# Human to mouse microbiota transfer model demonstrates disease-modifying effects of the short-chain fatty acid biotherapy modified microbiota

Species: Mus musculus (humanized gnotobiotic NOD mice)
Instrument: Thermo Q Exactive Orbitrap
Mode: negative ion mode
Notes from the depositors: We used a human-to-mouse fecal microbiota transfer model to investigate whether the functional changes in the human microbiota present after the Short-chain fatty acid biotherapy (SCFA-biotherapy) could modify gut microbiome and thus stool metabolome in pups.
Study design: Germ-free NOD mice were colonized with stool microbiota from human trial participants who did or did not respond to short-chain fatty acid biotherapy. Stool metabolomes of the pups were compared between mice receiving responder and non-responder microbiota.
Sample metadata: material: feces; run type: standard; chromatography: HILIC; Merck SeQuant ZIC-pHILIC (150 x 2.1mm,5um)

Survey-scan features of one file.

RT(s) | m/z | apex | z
302 | 313.1293 | 1.6e5 | -
302 | 117.0920 | 1.5e5 | -
302 | 171.0664 | 1.5e5 | -
302 | 155.0710 | 1.4e5 | -
302 | 204.0330 | 1.3e5 | -
302 | 421.1371 | 1.3e5 | -
302 | 188.0354 | 1.1e5 | -
303 | 336.0485 | 1.6e5 | -
303 | 148.0400 | 1.6e5 | -
303 | 194.0457 | 1.5e5 | -
303 | 226.0358 | 1.5e5 | -
303 | 295.0720 | 1.3e5 | -
303 | 141.0557 | 1.3e5 | -
303 | 152.0366 | 1.3e5 | -
303 | 226.1081 | 1.1e5 | -
303 | 370.2343 | 9.7e4 | -
303 | 187.0614 | 9.1e4 | -
303 | 225.1509 | 8.8e4 | -
303 | 219.0514 | 8.2e4 | -
303 | 172.9578 | 7.1e4 | -
304 | 107.0362 | 1.6e5 | -
304 | 152.0383 | 1.6e5 | -
304 | 288.1565 | 1.5e5 | -
304 | 92.0655 | 7.2e4 | -
305 | 238.1083 | 1.5e5 | -
305 | 193.1076 | 1.5e5 | -
305 | 227.0712 | 1.0e5 | -
306 | 403.9946 | 1.6e5 | -
306 | 137.0242 | 1.5e5 | -
306 | 186.1137 | 1.2e5 | -
307 | 167.0573 | 1.4e5 | -
307 | 213.9639 | 1.1e5 | -
307 | 145.9835 | 8.2e4 | -
308 | 98.9667 | 1.5e5 | -
308 | 127.8971 | 1.0e5 | -
309 | 335.9864 | 1.6e5 | -
309 | 139.9965 | 1.3e5 | -
309 | 381.1097 | 8.2e4 | -
310 | 137.0800 | 1.6e5 | -
310 | 379.0900 | 1.1e5 | -
310 | 124.0013 | 8.9e4 | -
310 | 160.0402 | 8.6e4 | -
310 | 167.0351 | 8.3e4 | -
310 | 272.0070 | 6.4e4 | -
311 | 491.0775 | 1.6e5 | -
311 | 557.0494 | 1.6e5 | -
311 | 91.0212 | 1.4e5 | -
311 | 255.0622 | 1.3e5 | -
311 | 375.9788 | 1.3e5 | -
311 | 441.9502 | 1.2e5 | -
311 | 151.0669 | 8.0e4 | -
311 | 87.0450 | 7.5e4 | -
312 | 173.0815 | 1.3e5 | -
312 | 637.9043 | 8.5e4 | -
312 | 159.1026 | 8.2e4 | -
313 | 192.0288 | 1.2e5 | -
313 | 220.1785 | 9.0e4 | -
314 | 248.0239 | 7.4e4 | -
315 | 321.0156 | 1.4e5 | -
315 | 213.0553 | 8.1e4 | -
315 | 195.0748 | 6.6e4 | -
315 | 419.9623 | 6.2e4 | -
316 | 121.0385 | 1.5e5 | -
316 | 641.0313 | 7.2e4 | -
316 | 149.0245 | 6.0e4 | -
317 | 487.9766 | 1.2e5 | -
317 | 222.1578 | 7.1e4 | -
317 | 98.0246 | 4.1e4 | -
317 | 111.0199 | 3.9e4 | -
318 | 725.0139 | 6.3e4 | -
318 | 226.8910 | 6.0e4 | -
318 | 404.9907 | 6.0e4 | -
318 | 173.0824 | 4.7e4 | -
319 | 121.0194 | 1.4e5 | -
319 | 593.9413 | 6.6e4 | -
319 | 262.9073 | 6.5e4 | -
320 | 192.0315 | 1.4e5 | -
320 | 193.0511 | 3.8e4 | -
321 | 459.9525 | 6.3e4 | -
321 | 102.0559 | 4.4e4 | -
321 | 136.0713 | 4.0e4 | -
321 | 297.2434 | 3.9e4 | -
321 | 187.0973 | 3.7e4 | -
322 | 121.0374 | 1.6e5 | -
322 | 525.9268 | 5.7e4 | -
322 | 466.9723 | 3.9e4 | -
322 | 212.0749 | 3.5e4 | -
323 | 119.0500 | 4.8e4 | -
323 | 220.9360 | 4.6e4 | -
323 | 609.9122 | 3.9e4 | -
323 | 269.0457 | 3.6e4 | -
324 | 147.0278 | 4.7e4 | -
324 | 188.9303 | 3.8e4 | -
324 | 631.8944 | 3.7e4 | -
325 | 547.9142 | 6.5e4 | -
325 | 182.9234 | 4.4e4 | -
326 | 312.1067 | 4.5e4 | -
326 | 261.1495 | 3.5e4 | -
327 | 269.2123 | 3.2e4 | -
327 | 113.0243 | 3.1e4 | -
